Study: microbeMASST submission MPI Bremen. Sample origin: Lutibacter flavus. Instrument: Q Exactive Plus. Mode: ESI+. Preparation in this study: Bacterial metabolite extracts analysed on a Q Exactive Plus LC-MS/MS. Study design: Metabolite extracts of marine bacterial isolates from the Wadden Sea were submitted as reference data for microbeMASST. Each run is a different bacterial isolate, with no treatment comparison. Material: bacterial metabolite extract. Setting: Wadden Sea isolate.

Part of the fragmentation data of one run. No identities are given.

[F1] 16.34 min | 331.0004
{"peaks": [[98.984, 1000], [174.992, 42], [176.989, 108]]}

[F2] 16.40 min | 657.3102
{"peaks": [[211.130, 157], [259.097, 132], [260.104, 284], [261.112, 621], [262.028, 53], [263.037, 131], [299.163, 119], [313.020, 58], [331.153, 909], [347.130, 44], [348.139, 129], [349.147, 129], [379.119, 150], [380.127, 298], [381.136, 1000], [419.188, 497], [451.177, 393], [468.160, 134], [469.170, 281], [500.153, 136], [501.157, 243], [657.314, 379]]}

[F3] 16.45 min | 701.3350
{"peaks": [[66.887, 54], [66.891, 78], [211.128, 26], [255.156, 316], [263.038, 47], [299.163, 44], [303.122, 195], [304.131, 327], [305.138, 565], [313.019, 31], [348.136, 35], [349.146, 123], [375.180, 1000], [419.187, 330], [423.146, 111], [424.154, 458], [425.161, 938], [469.169, 232], [495.203, 365], [544.176, 139], [545.187, 211], [701.337, 210]]}

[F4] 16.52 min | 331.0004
{"peaks": [[98.984, 1000], [100.988, 37], [174.992, 49], [176.988, 105]]}

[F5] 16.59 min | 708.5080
{"peaks": [[67.082, 78], [67.085, 27], [79.086, 22], [89.042, 90], [89.060, 23], [140.093, 26], [143.033, 22], [170.876, 23], [228.964, 21], [258.710, 24], [306.839, 26], [439.199, 122], [495.264, 1000], [551.326, 743], [607.387, 273]]}

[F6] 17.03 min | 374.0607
{"peaks": [[66.988, 62], [66.991, 188], [77.016, 45], [98.984, 1000], [139.015, 47], [174.992, 462], [176.989, 188], [252.998, 85], [368.808, 43]]}

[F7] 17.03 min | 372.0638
{"peaks": [[53.195, 43], [62.469, 38], [67.878, 58], [80.218, 37], [86.745, 37], [98.984, 1000], [104.599, 37], [117.477, 36], [130.262, 42], [174.992, 760], [250.999, 176]]}

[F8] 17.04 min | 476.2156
{"peaks": [[53.956, 50], [60.020, 51], [66.969, 62], [133.085, 84], [179.981, 266], [290.753, 62], [297.173, 78], [297.243, 65], [415.153, 250], [433.165, 1000], [468.313, 58]]}

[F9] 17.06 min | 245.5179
{"peaks": [[53.003, 54], [67.036, 54], [67.040, 259], [77.015, 1000], [77.036, 47], [79.012, 452], [80.946, 42], [104.924, 44], [136.095, 53], [194.972, 213], [208.882, 56], [210.881, 117], [212.938, 92], [212.983, 261], [230.948, 380], [230.993, 54], [232.946, 85], [235.999, 107]]}

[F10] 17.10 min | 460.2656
{"peaks": [[83.085, 24], [119.085, 353], [120.966, 585], [135.080, 108], [145.997, 37], [164.008, 418], [195.002, 30], [297.241, 1000], [319.222, 107], [417.199, 349]]}

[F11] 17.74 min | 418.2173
{"peaks": [[119.085, 1000], [120.089, 858], [121.092, 249], [122.096, 21]]}

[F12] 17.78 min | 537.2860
{"peaks": [[122.081, 32], [139.072, 23], [167.104, 33], [183.098, 41], [192.996, 24], [211.130, 125], [259.096, 170], [260.104, 299], [261.112, 1000], [299.164, 97], [331.153, 659], [349.146, 352], [380.128, 198], [381.136, 398], [537.287, 513]]}

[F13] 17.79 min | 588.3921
{"peaks": [[67.886, 40], [71.086, 42], [74.097, 1000], [89.042, 147], [89.060, 46], [121.031, 159], [139.042, 33], [147.047, 90], [180.138, 86], [209.083, 83], [217.161, 203], [227.094, 54], [249.150, 29], [265.146, 110], [277.183, 51], [283.157, 140], [309.172, 33], [352.149, 34], [353.180, 54], [385.168, 32], [403.180, 45], [515.306, 604]]}

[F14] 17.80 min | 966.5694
{"peaks": [[71.014, 24], [71.086, 26], [89.042, 126], [89.060, 33], [121.031, 66], [121.058, 26], [139.042, 51], [165.058, 58], [209.083, 60], [217.161, 138], [265.146, 113], [277.183, 46], [283.156, 161], [311.256, 339], [312.258, 35], [515.305, 1000], [942.694, 32]]}

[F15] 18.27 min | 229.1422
{"peaks": [[57.034, 98], [67.055, 360], [67.069, 99], [71.049, 22], [81.070, 28], [83.086, 49], [95.086, 39], [109.101, 1000], [111.080, 30], [119.085, 81], [137.096, 54], [142.156, 20], [155.106, 174], [163.940, 29], [173.117, 282], [220.179, 26], [229.141, 558]]}

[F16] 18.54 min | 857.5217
{"peaks": [[66.916, 131], [271.150, 34], [449.433, 26], [504.171, 27], [579.332, 34], [607.362, 117], [623.358, 45], [651.389, 1000], [700.364, 294], [701.371, 702], [857.521, 348]]}

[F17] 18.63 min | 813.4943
{"peaks": [[66.892, 79], [184.073, 102], [199.094, 23], [227.126, 20], [271.152, 60], [289.216, 29], [315.175, 24], [387.235, 25], [563.336, 70], [607.364, 1000], [639.330, 24], [656.337, 265], [657.245, 28], [657.346, 587], [813.497, 288]]}

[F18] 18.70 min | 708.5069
{"peaks": [[439.201, 113], [495.264, 1000], [551.326, 796], [607.388, 268], [663.448, 32]]}

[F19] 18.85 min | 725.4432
{"peaks": [[155.067, 23], [227.125, 23], [271.150, 65], [287.146, 22], [475.285, 66], [491.284, 23], [519.312, 1000], [568.286, 297], [569.294, 605], [725.445, 444]]}

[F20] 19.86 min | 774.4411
{"peaks": [[62.911, 13], [86.096, 28], [102.853, 12], [136.937, 18], [184.072, 526], [185.076, 124], [186.077, 49], [253.902, 14], [453.462, 15], [536.819, 12], [537.331, 17], [546.254, 15], [774.444, 1000]]}

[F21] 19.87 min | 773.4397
{"peaks": [[86.096, 43], [184.073, 1000], [185.076, 140], [773.441, 683]]}

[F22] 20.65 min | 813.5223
{"peaks": [[67.055, 36], [69.070, 48], [81.070, 46], [83.086, 33], [86.096, 42], [95.085, 47], [117.924, 29], [121.101, 32], [165.127, 110], [184.073, 1000], [185.076, 141], [191.141, 29], [197.132, 31], [221.038, 28], [247.169, 35], [261.222, 41], [289.215, 450], [327.229, 51], [345.241, 334], [353.303, 138], [363.248, 31], [774.145, 33]]}

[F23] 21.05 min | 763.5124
{"peaks": [[59.061, 380], [60.045, 104], [101.071, 1000]]}

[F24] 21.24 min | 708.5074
{"peaks": [[439.201, 114], [495.264, 1000], [551.326, 824], [607.388, 267], [663.450, 31]]}

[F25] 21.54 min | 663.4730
{"peaks": [[57.070, 28], [383.139, 32], [439.201, 271], [495.264, 1000], [551.326, 254], [607.387, 30]]}

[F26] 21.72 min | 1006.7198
{"peaks": [[76.040, 137], [326.267, 88], [439.201, 130], [495.264, 1000], [551.326, 747], [607.388, 202]]}

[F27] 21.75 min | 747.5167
{"peaks": [[63.032, 30], [69.070, 30], [85.076, 652], [86.097, 36], [93.944, 28], [95.086, 35], [184.073, 1000], [185.076, 145], [346.804, 31]]}

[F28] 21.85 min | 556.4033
{"peaks": [[56.958, 24], [57.984, 25], [71.086, 30], [74.097, 1000], [95.912, 27], [121.032, 179], [133.086, 35], [139.042, 186], [217.162, 151], [233.158, 31], [251.166, 46], [277.183, 57], [283.270, 31], [290.257, 31], [343.078, 30], [371.189, 173], [404.747, 29], [483.316, 509]]}

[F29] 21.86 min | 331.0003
{"peaks": [[98.984, 1000], [100.988, 31], [174.991, 46], [176.988, 102]]}

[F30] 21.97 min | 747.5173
{"peaks": [[57.070, 35], [69.070, 30], [71.086, 24], [81.070, 27], [83.085, 27], [85.076, 969], [86.097, 33], [89.060, 32], [95.086, 35], [96.924, 23], [121.102, 25], [184.073, 1000], [185.077, 107], [254.061, 24], [297.169, 26], [495.263, 51], [529.545, 22], [551.322, 43]]}
